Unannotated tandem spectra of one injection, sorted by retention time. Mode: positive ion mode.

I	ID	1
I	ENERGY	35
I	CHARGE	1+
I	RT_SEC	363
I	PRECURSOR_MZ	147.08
130.02, 100
//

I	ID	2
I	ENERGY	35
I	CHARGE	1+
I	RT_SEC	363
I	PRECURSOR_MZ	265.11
133.05, 100
//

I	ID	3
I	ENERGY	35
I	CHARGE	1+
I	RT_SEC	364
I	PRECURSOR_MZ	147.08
130.01, 100
//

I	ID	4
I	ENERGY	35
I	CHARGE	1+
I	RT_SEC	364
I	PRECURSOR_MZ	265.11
133.04, 100
//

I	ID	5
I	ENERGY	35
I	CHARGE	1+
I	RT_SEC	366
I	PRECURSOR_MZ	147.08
130.15, 100
//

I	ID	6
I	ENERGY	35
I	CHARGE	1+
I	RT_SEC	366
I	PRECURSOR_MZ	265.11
133.06, 100
//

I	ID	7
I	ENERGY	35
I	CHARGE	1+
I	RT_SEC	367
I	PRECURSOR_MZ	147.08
130.17, 100
//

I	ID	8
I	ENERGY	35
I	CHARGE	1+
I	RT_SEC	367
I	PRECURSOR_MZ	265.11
133.08, 100
//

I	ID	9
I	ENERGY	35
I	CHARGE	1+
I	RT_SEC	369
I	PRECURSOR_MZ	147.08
101.04, 2
130.00, 100
//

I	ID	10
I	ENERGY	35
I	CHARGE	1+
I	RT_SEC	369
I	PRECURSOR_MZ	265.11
122.02, 2
133.16, 100
205.00, 3
247.09, 3
//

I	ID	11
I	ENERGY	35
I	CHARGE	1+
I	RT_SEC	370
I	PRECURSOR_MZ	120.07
73.97, 94
101.96, 100
//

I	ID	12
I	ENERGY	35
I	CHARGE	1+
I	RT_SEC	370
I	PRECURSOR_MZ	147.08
101.07, 2
130.04, 100
//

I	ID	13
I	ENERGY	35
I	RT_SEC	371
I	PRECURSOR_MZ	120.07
73.98, 89
102.02, 100
//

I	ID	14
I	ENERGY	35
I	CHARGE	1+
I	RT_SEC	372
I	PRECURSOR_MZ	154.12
57.03, 5
70.03, 2
71.03, 9
83.92, 5
90.99, 25
94.02, 6
95.09, 6
96.07, 11
98.04, 8
107.98, 12
109.08, 6
110.15, 22
111.03, 5
112.02, 15
113.01, 18
124.99, 2
126.12, 25
136.01, 100
136.98, 49
154.02, 5
//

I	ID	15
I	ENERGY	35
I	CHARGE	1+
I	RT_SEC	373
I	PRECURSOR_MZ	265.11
122.02, 100
133.13, 3
144.04, 49
156.11, 4
247.10, 3
//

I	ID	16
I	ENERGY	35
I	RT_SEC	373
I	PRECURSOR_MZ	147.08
101.06, 3
130.05, 100
//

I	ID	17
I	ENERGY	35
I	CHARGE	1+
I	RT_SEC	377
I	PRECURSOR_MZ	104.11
59.97, 23
86.01, 39
87.02, 100
//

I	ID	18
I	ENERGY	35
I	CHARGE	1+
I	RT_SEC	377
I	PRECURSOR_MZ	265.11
122.03, 100
144.03, 50
156.02, 4
229.17, 2
247.06, 5
//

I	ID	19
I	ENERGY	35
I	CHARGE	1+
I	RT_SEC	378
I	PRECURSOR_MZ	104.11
60.03, 16
85.94, 33
86.95, 100
88.06, 2
//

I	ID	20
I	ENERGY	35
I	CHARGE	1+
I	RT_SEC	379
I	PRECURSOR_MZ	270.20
104.04, 100
252.18, 3
//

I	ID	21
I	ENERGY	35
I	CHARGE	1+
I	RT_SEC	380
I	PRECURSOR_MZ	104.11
60.01, 20
86.01, 30
87.04, 100
//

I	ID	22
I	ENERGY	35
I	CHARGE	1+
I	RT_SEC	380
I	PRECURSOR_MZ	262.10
87.00, 6
133.08, 100
245.18, 3
//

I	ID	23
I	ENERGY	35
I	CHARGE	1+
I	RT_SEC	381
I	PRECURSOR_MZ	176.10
158.26, 5
159.11, 100
//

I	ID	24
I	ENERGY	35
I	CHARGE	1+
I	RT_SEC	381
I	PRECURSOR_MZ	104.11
60.04, 25
86.04, 36
86.94, 100
//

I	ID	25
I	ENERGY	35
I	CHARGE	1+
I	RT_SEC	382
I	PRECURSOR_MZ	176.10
158.25, 4
159.10, 100
//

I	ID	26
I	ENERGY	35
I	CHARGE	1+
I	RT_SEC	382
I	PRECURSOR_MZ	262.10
87.01, 6
133.06, 100
244.08, 2
245.16, 4
//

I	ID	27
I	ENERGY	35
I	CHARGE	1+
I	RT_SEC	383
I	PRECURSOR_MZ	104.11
58.11, 2
59.94, 29
86.01, 45
87.02, 100
//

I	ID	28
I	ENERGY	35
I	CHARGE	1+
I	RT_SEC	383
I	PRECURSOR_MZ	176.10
159.01, 100
//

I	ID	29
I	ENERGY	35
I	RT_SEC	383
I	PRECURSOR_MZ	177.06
60.90, 27
134.00, 100
159.11, 11
160.05, 6
//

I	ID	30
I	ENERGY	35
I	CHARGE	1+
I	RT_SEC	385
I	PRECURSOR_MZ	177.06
60.94, 26
133.96, 100
159.08, 4
160.11, 2
//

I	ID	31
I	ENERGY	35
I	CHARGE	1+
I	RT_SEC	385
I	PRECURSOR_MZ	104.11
57.96, 4
59.91, 29
86.04, 40
86.95, 100
//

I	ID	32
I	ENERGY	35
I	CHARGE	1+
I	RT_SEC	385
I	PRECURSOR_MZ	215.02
98.97, 100
154.99, 17
172.03, 3
//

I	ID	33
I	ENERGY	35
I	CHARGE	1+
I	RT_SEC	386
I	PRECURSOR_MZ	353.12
134.07, 7
177.06, 100
311.29, 2
312.31, 2
329.25, 3
330.17, 2
//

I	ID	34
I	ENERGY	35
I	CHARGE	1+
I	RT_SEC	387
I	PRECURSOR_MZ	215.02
98.93, 100
154.95, 18
172.02, 3
//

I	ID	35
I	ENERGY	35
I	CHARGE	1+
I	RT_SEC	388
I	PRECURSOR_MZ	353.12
134.05, 6
177.02, 100
//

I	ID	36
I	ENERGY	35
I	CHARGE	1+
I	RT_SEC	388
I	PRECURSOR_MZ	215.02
98.90, 100
155.06, 19
172.04, 3
//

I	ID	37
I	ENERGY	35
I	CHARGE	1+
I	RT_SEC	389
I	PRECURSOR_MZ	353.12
134.12, 7
177.05, 100
//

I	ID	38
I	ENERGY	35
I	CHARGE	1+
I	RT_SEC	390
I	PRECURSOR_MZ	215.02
98.92, 100
155.03, 18
172.05, 2
//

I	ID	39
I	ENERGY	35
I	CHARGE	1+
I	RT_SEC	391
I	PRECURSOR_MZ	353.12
134.17, 5
177.18, 100
//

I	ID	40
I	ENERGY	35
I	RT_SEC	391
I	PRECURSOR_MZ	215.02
98.93, 100
155.08, 19
172.09, 2
//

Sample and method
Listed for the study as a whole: Medicago truncatula, blank sample
Mass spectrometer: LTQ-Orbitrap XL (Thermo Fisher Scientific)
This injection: organism: Medicago truncatula; cultivar: Jemalong A17; treatment: Unlabeled; tissue: shoot
Dataset: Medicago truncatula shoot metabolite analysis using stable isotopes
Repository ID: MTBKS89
